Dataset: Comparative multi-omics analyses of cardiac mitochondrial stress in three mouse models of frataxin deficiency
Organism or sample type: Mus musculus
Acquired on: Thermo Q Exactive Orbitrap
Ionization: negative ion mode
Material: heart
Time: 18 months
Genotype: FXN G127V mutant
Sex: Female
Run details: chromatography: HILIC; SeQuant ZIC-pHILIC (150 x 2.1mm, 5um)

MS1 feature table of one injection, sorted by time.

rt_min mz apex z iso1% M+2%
12.60 525.001 4.4e4 - - -
12.60 392.904 4.2e4 - - -
12.60 496.863 3.4e4 - - -
12.60 184.985 3.4e4 - - -
12.60 196.061 2.9e4 - - -
12.60 168.066 2.9e4 - - -
12.60 190.026 2.7e4 - - -
12.62 586.854 1.6e5 - - -
12.62 117.026 1.3e5 - - -
12.62 420.021 1.1e5 - - -
12.62 128.031 4.0e4 - - -
12.62 424.965 3.7e4 - - -
12.62 404.053 3.0e4 - - -
12.62 273.038 3.0e4 - - -
12.62 238.981 2.9e4 - - -
12.64 156.991 1.4e5 - - -
12.64 334.879 1.2e5 - - -
12.64 134.943 1.0e5 - - -
12.64 684.830 6.4e4 - - -
12.64 74.033 5.9e4 - - -
12.64 257.176 3.5e4 - - -
12.64 121.041 3.1e4 - - -
12.64 266.089 3.0e4 - - -
12.64 216.088 3.0e4 - - -
12.66 117.055 9.1e4 - - -
12.66 176.928 5.2e4 - - -
12.66 117.029 4.4e4 - - -
12.66 782.806 3.8e4 - - -
12.66 686.051 3.2e4 - - -
12.66 117.034 3.1e4 - - -
12.66 308.057 2.4e4 - - -
12.66 154.993 2.4e4 - - -
12.66 116.713 1.3e4 - - -
12.68 510.859 1.5e5 - - -
12.68 610.798 1.3e5 - - -
12.68 198.918 6.8e4 - - -
12.68 706.811 4.6e4 - - -
12.68 292.906 4.2e4 - - -
12.68 194.877 3.6e4 - - -
12.68 534.804 3.4e4 - - -
12.68 140.977 3.4e4 - - -
12.68 163.061 2.0e4 - - -
12.70 338.988 7.8e4 - - -
12.70 194.959 5.3e4 - - -
12.70 359.015 5.3e4 - - -
12.70 302.967 4.5e4 - - -
12.70 380.945 4.4e4 - - -
12.70 128.040 4.1e4 - - -
12.70 412.869 4.0e4 - - -
12.70 204.991 3.3e4 - - -
12.70 804.789 3.0e4 - - -
12.70 320.978 2.9e4 - - -
12.70 223.001 2.8e4 - - -
12.70 153.056 2.6e4 - - -
12.70 125.047 2.4e4 - - -
12.70 142.975 2.1e4 - - -
12.72 326.110 1.4e5 - - -
12.72 96.995 6.6e4 - - -
12.72 141.019 6.1e4 - - -
12.72 202.072 4.6e4 - - -
12.72 150.042 3.5e4 - - -
12.72 650.929 3.2e4 - - -
12.72 173.118 1.8e4 - - -
12.74 96.973 1.1e5 - - -
12.74 478.921 8.6e4 - - -
12.74 576.897 5.0e4 - - -
12.74 155.071 2.9e4 - - -
12.74 96.975 2.2e4 - - -
12.74 172.025 2.0e4 - - -
12.74 185.057 1.7e4 - - -
12.74 106.041 1.7e4 - - -
12.77 135.945 1.3e5 - - -
12.77 106.005 1.0e5 - - -
12.77 241.012 4.9e4 - - -
12.77 169.050 3.0e4 - - -
12.77 176.046 2.1e4 - - -
12.77 147.049 2.1e4 - - -
12.79 261.038 9.6e4 - - -
12.79 137.940 5.1e4 - - -
12.79 152.046 4.7e4 - - -
12.79 181.025 2.5e4 - - -
12.79 132.038 2.3e4 - - -
12.79 182.009 2.1e4 - - -
12.79 250.145 1.7e4 - - -
12.79 83.014 1.5e4 - - -
12.81 552.953 9.7e4 - - -
12.81 127.998 3.0e4 - - -
12.81 114.030 2.4e4 - - -
12.81 97.029 2.0e4 - - -
12.81 92.034 1.7e4 - - -
12.83 116.983 3.5e4 - - -
12.83 159.965 2.9e4 - - -
12.83 80.975 2.0e4 - - -
12.83 792.868 1.9e4 - - -
12.83 109.000 1.9e4 - - -
12.83 160.025 1.9e4 - - -
12.83 169.025 1.8e4 - - -
12.83 127.076 1.8e4 - - -
12.85 137.986 5.7e4 - - -
12.85 199.170 3.4e4 - - -
12.85 772.218 3.1e4 - - -
12.85 125.900 2.6e4 - - -
12.85 138.028 2.0e4 - - -
12.85 175.025 2.0e4 - - -
12.85 451.049 2.0e4 - - -
12.85 155.010 1.9e4 - - -
12.85 364.985 1.7e4 - - -
12.87 574.935 1.3e5 - - -
12.87 378.981 1.1e5 - - -
12.87 431.036 6.3e4 - - -
12.87 629.134 6.0e4 1 24 -
12.87 672.912 5.8e4 - - -
12.87 385.606 3.8e4 - - -
12.87 639.010 3.2e4 - - -
12.87 596.917 3.1e4 - - -
12.87 736.988 3.0e4 - - -
12.87 96.960 2.7e4 - - -
12.87 181.062 2.7e4 - - -
12.87 770.887 2.3e4 - - -
12.87 199.001 2.3e4 - - -
12.87 266.968 2.1e4 - - -
12.87 89.002 2.0e4 - - -
12.87 201.113 1.9e4 - - -
12.89 358.948 4.3e4 - - -
12.89 617.028 4.1e4 - - -
12.89 541.034 2.8e4 - - -
12.89 170.082 2.0e4 - - -
12.89 498.940 1.8e4 - - -
12.89 197.045 1.4e4 - - -
12.91 197.895 6.6e4 - - -
12.91 178.884 4.1e4 - - -
12.91 194.900 3.2e4 - - -
12.91 164.994 2.6e4 - - -
12.91 177.048 2.5e4 - - -
12.91 175.051 2.2e4 - - -
12.91 182.013 2.1e4 - - -
12.91 304.991 2.0e4 - - -
12.91 105.038 1.9e4 - - -
12.91 121.004 1.8e4 - - -
12.91 119.039 1.8e4 - - -
12.91 143.054 1.7e4 - - -
12.94 341.025 3.3e4 - - -
12.94 694.894 3.2e4 - - -
12.94 198.959 2.9e4 - - -
12.94 141.067 1.5e4 - - -
12.94 231.006 1.5e4 - - -
12.96 289.033 9.3e4 - - -
12.96 254.913 8.4e4 - - -
12.96 387.010 4.2e4 - - -
12.96 160.061 2.3e4 - - -
12.96 243.062 1.7e4 - - -
12.96 250.002 1.4e4 - - -
12.96 200.056 1.4e4 - - -
12.98 128.031 3.0e4 - - -
12.98 154.993 2.7e4 - - -
12.98 286.002 2.2e4 - - -
12.98 128.018 1.7e4 - - -
12.98 253.093 1.7e4 - - -
12.98 136.033 1.6e4 - - -
13.00 240.018 4.0e4 - - -
13.00 242.996 3.2e4 - - -
13.00 98.967 3.2e4 - - -
13.00 148.015 2.4e4 - - -
13.00 112.987 2.3e4 - - -
13.00 119.030 2.0e4 - - -
13.00 180.041 2.0e4 - - -
13.00 98.036 1.7e4 - - -
13.00 135.056 1.7e4 - - -
13.02 210.008 9.3e4 - - -
13.02 314.019 7.3e4 - - -
13.02 134.895 6.0e4 - - -
13.02 170.997 3.5e4 - - -
13.02 177.034 2.7e4 - - -
13.02 154.928 2.4e4 - - -
13.02 119.039 1.8e4 - - -
13.02 130.060 1.8e4 - - -
13.02 227.033 1.6e4 - - -
13.02 197.045 1.5e4 - - -
13.04 414.858 3.3e4 - - -
13.04 298.931 3.3e4 - - -
13.04 241.059 3.0e4 - - -
13.04 330.870 2.3e4 - - -
13.04 276.936 2.0e4 - - -
13.04 104.043 2.0e4 - - -
13.04 218.006 1.9e4 - - -
13.04 308.057 1.8e4 - - -
13.04 127.034 1.6e4 - - -
13.07 630.817 3.2e4 - - -
13.07 456.846 2.2e4 - - -
13.07 221.984 2.1e4 - - -
13.07 197.057 1.7e4 - - -
13.07 129.970 1.6e4 - - -
13.07 110.001 1.4e4 - - -
13.09 336.887 6.9e4 - - -
13.09 133.040 2.5e4 - - -
13.09 117.075 2.2e4 - - -
13.09 136.891 2.2e4 - - -
13.09 171.030 1.8e4 - - -
13.09 235.046 1.4e4 - - -
13.11 434.864 7.2e4 - - -
13.11 532.842 5.6e4 - - -
13.11 139.004 5.1e4 - - -
13.11 115.015 4.8e4 - - -
13.11 554.823 2.4e4 - - -
13.11 686.122 2.4e4 - - -
13.11 652.799 2.3e4 - - -
13.11 428.847 2.1e4 - - -
13.11 434.851 1.9e4 - - -
13.11 534.817 1.7e4 - - -
13.11 193.035 1.7e4 - - -
13.11 125.060 1.4e4 - - -
13.11 145.025 1.3e4 - - -
13.13 260.976 3.5e4 - - -
13.13 238.976 3.1e4 - - -
13.13 201.136 2.0e4 - - -
13.13 545.980 2.0e4 - - -
13.13 330.060 1.9e4 - - -
13.15 128.030 3.8e4 - - -
13.15 72.009 2.3e4 - - -
13.15 193.062 2.2e4 - - -
13.15 137.043 2.0e4 - - -
13.15 110.044 1.9e4 - - -
13.17 191.056 7.1e4 - - -
13.17 372.932 3.9e4 - - -
13.17 125.900 2.4e4 - - -
13.17 331.947 2.3e4 - - -
13.17 342.557 2.1e4 - - -
13.17 92.034 2.1e4 - - -
13.17 169.025 1.9e4 - - -
13.17 144.981 1.7e4 - - -
13.17 350.938 1.7e4 - - -
13.19 350.950 7.6e4 - - -
13.19 352.926 1.8e4 - - -
13.19 143.021 1.6e4 - - -
13.22 289.018 1.0e5 - - -
13.22 386.969 6.9e4 - - -
13.22 290.981 6.3e4 - - -
13.22 115.000 3.9e4 - - -
13.22 150.001 3.6e4 - - -
13.22 115.051 3.4e4 - - -
13.22 470.908 3.3e4 - - -
13.22 230.982 3.1e4 - - -
13.22 267.036 3.0e4 - - -
13.22 161.006 2.8e4 - - -
13.22 133.225 2.7e4 - - -
13.22 579.986 2.2e4 - - -
13.22 215.005 2.2e4 - - -
13.22 157.025 1.7e4 - - -
13.24 460.027 8.6e4 - - -
13.24 133.006 7.2e4 - - -
13.24 132.805 4.1e4 - - -
13.24 232.939 3.9e4 - - -
13.24 482.009 2.6e4 - - -
13.24 236.999 2.2e4 - - -
13.24 115.007 2.0e4 - - -
13.26 133.056 1.2e5 - - -
13.26 133.022 8.6e4 - - -
13.26 117.056 7.0e4 - - -
13.26 129.092 3.3e4 - - -
13.26 215.017 3.2e4 - - -
13.26 266.968 2.7e4 - - -
13.26 256.236 2.3e4 - - -
13.26 132.642 2.0e4 - - -
13.26 113.027 1.7e4 - - -
13.26 127.997 1.6e4 - - -
13.26 129.970 1.6e4 - - -
13.28 378.981 1.3e5 - - -
13.28 476.958 1.1e5 - - -
13.28 171.066 5.3e4 - - -
13.28 415.026 5.0e4 - - -
13.28 132.996 3.8e4 - - -
13.28 535.037 3.7e4 - - -
13.28 221.067 3.5e4 - - -
13.28 615.085 3.3e4 - - -
13.28 498.940 2.6e4 - - -
13.28 154.996 2.0e4 - - -
13.28 268.916 1.8e4 - - -
13.30 175.025 3.6e4 - - -
13.30 303.012 3.2e4 - - -
13.30 401.029 2.9e4 - - -
13.30 128.072 1.9e4 - - -
13.30 384.033 1.9e4 - - -
13.30 152.072 1.7e4 - - -
13.30 163.061 1.7e4 - - -
13.30 140.071 1.5e4 - - -
13.32 622.080 1.3e5 1 24 -
13.32 639.011 7.6e4 - - -
13.32 349.022 4.0e4 - - -
13.32 736.987 3.3e4 - - -
13.32 125.044 2.6e4 - - -
13.32 139.999 2.4e4 - - -
13.32 125.900 2.2e4 - - -
13.32 190.051 2.1e4 - - -
13.32 145.041 2.0e4 - - -
13.32 882.108 1.9e4 - - -
13.32 660.992 1.9e4 - - -
13.32 127.076 1.8e4 - - -
13.34 155.035 4.0e4 - - -
13.34 121.041 3.3e4 - - -
13.34 194.046 3.1e4 - - -
13.34 208.061 3.1e4 - - -
13.34 151.999 2.7e4 - - -
13.34 686.051 2.3e4 - - -
13.34 89.046 2.1e4 - - -
13.34 197.057 1.9e4 - - -
13.34 118.005 1.8e4 - - -
13.34 198.077 1.8e4 - - -
13.34 166.054 1.6e4 - - -
13.36 617.028 6.2e4 - - -
13.36 154.087 5.0e4 - - -
13.38 199.001 9.1e4 - - -
13.38 825.076 2.9e4 - - -
13.38 100.012 1.8e4 - - -
13.38 181.091 1.4e4 - - -
13.41 341.025 1.3e5 - - -
13.41 541.034 1.2e5 1 16 -
13.41 779.081 9.5e4 1 25 -
13.41 454.976 8.7e4 - - -
13.41 182.997 6.6e4 - - -
13.41 801.063 6.5e4 - - -
13.41 536.068 6.3e4 - - -
13.41 429.020 6.3e4 - - -
13.41 212.980 2.4e4 - - -
13.41 153.056 2.3e4 - - -
13.41 163.051 2.2e4 - - -
13.41 312.464 1.9e4 - - -
13.41 148.023 1.9e4 - - -
13.41 106.041 1.8e4 - - -
13.41 197.045 1.4e4 - - -
13.43 766.017 1.0e5 1 21 -
13.43 281.004 5.0e4 - - -
13.43 252.491 4.7e4 - - -
13.43 393.490 3.2e4 - - -
13.43 431.036 3.1e4 - - -
13.43 155.010 2.4e4 - - -
13.43 809.974 1.4e4 - - -
13.45 358.948 1.5e5 1 14 -
13.45 387.081 9.9e4 - - -
13.45 264.474 6.6e4 - - -
13.45 485.100 3.9e4 - - -
13.45 163.018 2.7e4 - - -
13.45 139.023 2.2e4 - - -
13.45 451.049 2.2e4 - - -
13.45 316.981 1.8e4 - - -
13.45 259.134 1.7e4 - - -
13.45 193.062 1.6e4 - - -
13.45 108.996 1.6e4 - - -
13.45 213.026 1.6e4 - - -
13.45 199.097 1.5e4 - - -
13.45 118.030 1.5e4 - - -
13.45 284.268 1.4e4 - - -
13.45 138.039 1.3e4 - - -
13.47 296.008 8.4e4 - - -
13.47 787.998 4.7e4 - - -
13.47 294.484 4.2e4 - - -
13.47 416.966 3.7e4 - - -
13.47 663.024 3.5e4 - - -
13.47 128.039 2.4e4 - - -
13.47 357.070 1.8e4 - - -
13.47 189.004 1.8e4 - - -
13.49 301.474 2.5e4 - - -
13.49 516.972 2.2e4 - - -
13.49 182.009 2.0e4 - - -
13.49 130.014 2.0e4 - - -
13.49 609.960 1.9e4 - - -
13.49 268.983 1.8e4 - - -
13.49 136.007 1.7e4 - - -
13.49 195.041 1.7e4 - - -
13.49 119.039 1.7e4 - - -
13.49 117.023 1.5e4 - - -
13.49 171.030 1.4e4 - - -
13.51 467.044 1.1e5 - - -
13.51 314.019 7.7e4 - - -
13.51 603.962 4.3e4 - - -
13.51 349.054 4.1e4 - - -
13.51 170.997 2.5e4 - - -
13.51 280.013 2.4e4 - - -
13.51 300.039 2.2e4 - - -
13.51 197.895 2.1e4 - - -
13.51 193.035 2.1e4 - - -
13.51 500.971 2.0e4 - - -
13.51 131.054 1.9e4 - - -
13.51 156.001 1.8e4 - - -
13.53 137.987 4.2e4 - - -
13.53 112.987 2.4e4 - - -
13.53 137.940 1.9e4 - - -
13.53 475.030 1.7e4 - - -
13.53 115.023 1.6e4 - - -
13.55 165.019 1.3e5 - - -
13.55 742.068 5.2e4 1 31 -
13.55 233.030 2.5e4 - - -
13.55 114.002 2.0e4 - - -
13.55 144.981 1.7e4 - - -
13.55 143.054 1.7e4 - - -
13.55 105.038 1.6e4 - - -
13.58 254.913 3.9e4 - - -
13.58 552.107 2.3e4 - - -
13.58 274.872 2.1e4 - - -
13.60 527.971 5.2e4 - - -
13.60 316.044 4.7e4 - - -
